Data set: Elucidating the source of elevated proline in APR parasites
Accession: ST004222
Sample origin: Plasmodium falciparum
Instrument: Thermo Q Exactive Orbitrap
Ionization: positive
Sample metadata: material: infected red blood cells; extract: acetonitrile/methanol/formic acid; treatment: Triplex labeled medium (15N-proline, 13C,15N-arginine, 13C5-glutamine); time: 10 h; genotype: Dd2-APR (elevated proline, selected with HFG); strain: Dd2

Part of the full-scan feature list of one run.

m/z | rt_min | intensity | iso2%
113.964 | 7.94 | 1.7e6 | -
130.087 | 7.94 | 1.5e7 | -
469.197 | 7.97 | 1.0e7 | 4
182.986 | 7.98 | 7.8e6 | -
144.982 | 7.98 | 3.3e6 | -
159.969 | 7.98 | 1.7e6 | -
146.981 | 7.98 | 1.5e6 | -
231.098 | 7.98 | 9.0e6 | 1
124.087 | 8.00 | 2.2e6 | -
100.076 | 8.01 | 1.2e7 | -
130.050 | 8.01 | 4.6e6 | -
483.213 | 8.02 | 4.8e6 | 4
135.067 | 8.02 | 4.5e6 | -
152.094 | 8.02 | 3.5e6 | -
147.077 | 8.02 | 3.5e6 | -
245.114 | 8.02 | 5.3e6 | -
130.050 | 8.04 | 3.3e6 | -
354.170 | 8.04 | 2.4e6 | -
356.170 | 8.04 | 3.6e6 | 2
118.071 | 8.06 | 4.1e7 | -
116.071 | 8.06 | 2.7e7 | 4
117.068 | 8.06 | 1.4e7 | -
71.062 | 8.06 | 1.7e6 | -
71.062 | 8.08 | 1.6e6 | -
247.167 | 8.11 | 1.7e7 | -
124.087 | 8.11 | 7.4e6 | -
203.140 | 8.11 | 3.2e6 | -
248.170 | 8.13 | 2.2e6 | -
104.107 | 8.15 | 3.5e7 | -
190.108 | 8.16 | 3.5e6 | -
187.108 | 8.16 | 4.6e6 | 1
104.107 | 8.19 | 1.7e8 | -
104.107 | 8.21 | 2.5e8 | -
100.076 | 8.23 | 1.3e7 | -
104.107 | 8.24 | 2.3e8 | -
144.983 | 8.27 | 9.4e6 | 43
132.077 | 8.29 | 4.3e7 | -
133.080 | 8.29 | 1.9e6 | -
141.959 | 8.30 | 3.3e6 | -
139.988 | 8.30 | 2.3e6 | -
184.986 | 8.30 | 2.0e6 | -
138.996 | 8.30 | 1.7e6 | 34
100.076 | 8.31 | 1.3e7 | -
160.134 | 8.31 | 4.8e6 | -
100.076 | 8.39 | 1.3e7 | -
100.076 | 8.45 | 1.3e7 | -
123.041 | 8.57 | 1.9e6 | -
151.036 | 8.57 | 2.5e7 | 14
169.046 | 8.57 | 3.5e6 | 15
94.045 | 8.57 | 2.4e6 | -
110.009 | 8.58 | 5.7e6 | 15
242.000 | 8.58 | 2.0e6 | 28
265.016 | 8.58 | 2.4e6 | 3
100.076 | 8.59 | 1.2e7 | -
128.020 | 8.59 | 8.9e6 | 15
210.197 | 8.59 | 2.8e6 | -
530.283 | 8.61 | 4.3e6 | -
100.076 | 8.62 | 1.3e7 | -
204.124 | 8.64 | 1.9e7 | -
262.166 | 8.68 | 1.9e6 | -
146.118 | 8.73 | 1.6e7 | -
84.960 | 8.73 | 3.1e6 | -
100.076 | 8.74 | 1.2e7 | -
84.960 | 8.76 | 3.2e6 | -
125.987 | 8.77 | 1.2e7 | -
167.013 | 8.77 | 7.5e6 | 1
143.997 | 8.77 | 4.3e6 | -
162.113 | 8.81 | 7.5e6 | 1
188.129 | 8.81 | 2.5e6 | -
100.076 | 8.83 | 1.2e7 | -
84.960 | 8.86 | 1.8e6 | -
131.118 | 8.88 | 1.1e7 | -
100.076 | 8.89 | 1.3e7 | -
118.087 | 8.93 | 5.6e7 | -
140.069 | 8.93 | 3.8e6 | -
84.960 | 8.93 | 1.4e6 | -
100.076 | 8.93 | 1.3e7 | -
100.076 | 9.04 | 1.2e7 | -
375.225 | 9.10 | 2.2e6 | 2
144.102 | 9.18 | 4.0e6 | -
176.123 | 9.18 | 3.4e6 | 36
664.118 | 9.18 | 5.6e6 | -
177.120 | 9.19 | 1.1e8 | -
175.120 | 9.19 | 2.0e7 | -
100.076 | 9.22 | 1.3e7 | -
157.080 | 9.27 | 1.5e6 | -
156.077 | 9.28 | 2.3e7 | 1
110.072 | 9.28 | 4.8e6 | -
118.071 | 9.28 | 3.5e6 | -
118.071 | 9.31 | 7.9e6 | -
135.098 | 9.31 | 5.1e6 | -
117.087 | 9.31 | 2.0e6 | -
100.076 | 9.34 | 1.3e7 | -
123.056 | 9.34 | 3.7e6 | -
89.107 | 9.35 | 2.2e6 | -
72.081 | 9.36 | 4.3e6 | -
86.096 | 9.37 | 1.5e6 | -
72.081 | 9.37 | 6.3e6 | -
72.081 | 9.38 | 9.0e6 | -
89.107 | 9.39 | 5.2e6 | -
100.076 | 9.40 | 1.3e7 | -
72.081 | 9.41 | 1.4e7 | -
89.107 | 9.42 | 6.6e6 | -
72.081 | 9.42 | 1.6e7 | -
147.113 | 9.42 | 9.0e6 | 1
89.108 | 9.42 | 6.2e6 | -
130.087 | 9.43 | 8.9e6 | -
309.166 | 9.44 | 1.2e7 | 2
331.148 | 9.44 | 5.4e6 | 2
89.108 | 9.46 | 3.6e6 | -
72.081 | 9.46 | 7.3e6 | -
229.155 | 9.46 | 2.9e6 | -
72.081 | 9.48 | 5.3e6 | -
72.081 | 9.50 | 4.1e6 | -
213.099 | 9.50 | 1.4e6 | -
100.076 | 9.51 | 1.3e7 | -
72.081 | 9.55 | 3.1e6 | -
100.076 | 9.57 | 1.2e7 | -
72.081 | 9.59 | 2.4e6 | -
100.076 | 9.66 | 1.3e7 | -
265.112 | 9.66 | 1.1e7 | 5
122.072 | 9.66 | 5.7e6 | -
144.048 | 9.66 | 2.0e6 | 4
234.182 | 9.70 | 6.2e6 | 1
182.986 | 9.79 | 2.0e6 | 14
144.983 | 9.79 | 1.9e6 | 43
203.151 | 9.80 | 3.8e6 | -
100.076 | 9.80 | 1.3e7 | -
188.176 | 9.80 | 1.1e7 | -
100.076 | 9.82 | 1.3e7 | -
241.155 | 9.91 | 2.0e6 | -
100.076 | 9.92 | 1.3e7 | -
100.076 | 9.95 | 1.3e7 | -
100.076 | 10.03 | 1.3e7 | -
100.076 | 10.15 | 1.2e7 | -
100.076 | 10.21 | 1.2e7 | -
229.155 | 10.27 | 1.5e6 | -
100.076 | 10.32 | 1.2e7 | -
100.076 | 10.35 | 1.3e7 | -
198.124 | 10.36 | 4.0e6 | -
100.076 | 10.42 | 1.3e7 | -
247.213 | 10.49 | 1.5e6 | -
258.111 | 10.50 | 5.3e6 | 2
100.076 | 10.52 | 1.3e7 | -
100.076 | 10.54 | 1.3e7 | -
130.142 | 10.56 | 4.9e6 | -
72.081 | 10.57 | 4.8e6 | -
146.165 | 10.57 | 3.3e8 | -
168.147 | 10.57 | 3.8e6 | -
129.139 | 10.57 | 6.3e7 | -
112.112 | 10.57 | 1.9e7 | -
147.163 | 10.57 | 3.7e6 | -
72.081 | 10.58 | 4.9e6 | -
146.172 | 10.60 | 2.2e6 | -
146.186 | 10.60 | 2.1e6 | -
146.148 | 10.61 | 1.8e6 | -
160.181 | 10.66 | 1.7e6 | -
147.163 | 10.67 | 1.7e6 | -
72.081 | 10.67 | 2.0e6 | -
72.081 | 10.69 | 1.9e6 | -
100.076 | 10.74 | 1.4e7 | -
100.076 | 10.77 | 1.3e7 | -
100.076 | 10.89 | 1.3e7 | -
246.182 | 10.90 | 1.9e6 | -
100.076 | 10.91 | 1.3e7 | -
100.076 | 10.93 | 1.3e7 | -
100.076 | 10.96 | 1.3e7 | -
242.642 | 11.07 | 6.2e6 | -
100.076 | 11.09 | 1.3e7 | -
100.076 | 11.12 | 1.3e7 | -
100.076 | 11.21 | 1.3e7 | -
100.076 | 11.29 | 1.3e7 | -
189.160 | 11.30 | 1.6e7 | -
100.076 | 11.32 | 1.3e7 | -
100.076 | 11.39 | 1.3e7 | -
112.112 | 11.40 | 1.6e6 | -
100.076 | 11.47 | 1.2e7 | -
179.129 | 11.54 | 9.8e6 | -
357.250 | 11.54 | 8.4e6 | -
184.074 | 11.56 | 1.4e8 | -
367.140 | 11.56 | 1.4e7 | -
206.056 | 11.56 | 1.1e7 | -
179.631 | 11.56 | 1.8e6 | -
389.122 | 11.59 | 7.3e6 | -
368.144 | 11.59 | 1.5e6 | -
100.076 | 11.63 | 1.3e7 | -
100.076 | 11.71 | 1.3e7 | -
129.139 | 11.71 | 3.2e6 | -
100.076 | 11.76 | 1.3e7 | -
100.076 | 11.79 | 1.3e7 | -
185.129 | 11.81 | 3.4e6 | -
369.250 | 11.81 | 2.5e6 | -
100.076 | 11.82 | 1.3e7 | -
100.076 | 11.83 | 1.3e7 | -
203.224 | 11.89 | 2.2e6 | -
100.076 | 11.90 | 1.3e7 | -
100.076 | 11.97 | 1.3e7 | -
100.076 | 11.99 | 1.3e7 | -
141.001 | 12.04 | 2.0e6 | -
100.076 | 12.05 | 1.3e7 | -
100.076 | 12.06 | 1.3e7 | -
100.076 | 12.12 | 1.3e7 | -
100.076 | 12.22 | 1.3e7 | -
100.076 | 12.37 | 1.3e7 | -
129.139 | 12.43 | 1.9e6 | -
100.076 | 12.52 | 1.3e7 | -
100.076 | 12.63 | 1.2e7 | -
100.076 | 12.66 | 1.3e7 | -
100.076 | 12.75 | 1.2e7 | -
100.076 | 12.82 | 1.3e7 | -
100.076 | 12.90 | 1.3e7 | -
100.076 | 12.97 | 1.3e7 | -
158.027 | 13.03 | 5.6e6 | -
100.076 | 13.05 | 1.3e7 | -
100.076 | 13.06 | 1.3e7 | -
100.076 | 13.12 | 1.3e7 | -
100.076 | 13.17 | 1.3e7 | -
100.076 | 13.24 | 1.3e7 | -
100.076 | 13.32 | 1.3e7 | -
100.076 | 13.55 | 1.2e7 | -
100.076 | 13.56 | 1.2e7 | -
100.076 | 13.64 | 1.2e7 | -
100.076 | 13.72 | 1.3e7 | -
100.076 | 13.74 | 1.2e7 | -
100.076 | 13.79 | 1.2e7 | -
100.076 | 13.87 | 1.0e7 | -
757.203 | 14.03 | 1.7e6 | -
721.337 | 14.05 | 2.0e6 | -
757.353 | 14.08 | 1.7e6 | -
757.303 | 14.09 | 1.8e6 | -
721.290 | 14.14 | 1.9e6 | -
721.385 | 14.14 | 1.5e6 | -
757.404 | 14.14 | 1.5e6 | -
721.242 | 14.15 | 2.0e6 | -
757.253 | 14.17 | 1.7e6 | -
100.076 | 14.17 | 8.6e6 | -
721.194 | 14.20 | 1.6e6 | -
100.076 | 14.26 | 9.2e6 | -
100.076 | 14.30 | 9.1e6 | -
100.076 | 14.31 | 8.8e6 | -
100.076 | 14.32 | 9.4e6 | -
100.076 | 14.36 | 9.6e6 | -
100.076 | 14.42 | 9.9e6 | -
100.076 | 14.54 | 1.0e7 | -
100.076 | 14.60 | 9.8e6 | -
100.076 | 14.67 | 1.0e7 | -
100.076 | 14.70 | 1.1e7 | -
100.076 | 14.75 | 1.0e7 | -
100.076 | 14.82 | 1.1e7 | -
100.076 | 14.84 | 1.1e7 | -
100.076 | 14.91 | 1.1e7 | -
100.076 | 15.04 | 1.1e7 | -
100.076 | 15.15 | 1.2e7 | -
100.076 | 15.26 | 1.2e7 | -
100.076 | 15.36 | 1.2e7 | -
100.076 | 15.59 | 1.2e7 | -
100.076 | 15.67 | 1.2e7 | -
100.076 | 15.69 | 1.3e7 | -
100.076 | 15.73 | 1.2e7 | -
100.076 | 15.88 | 1.2e7 | -
100.076 | 15.91 | 1.2e7 | -
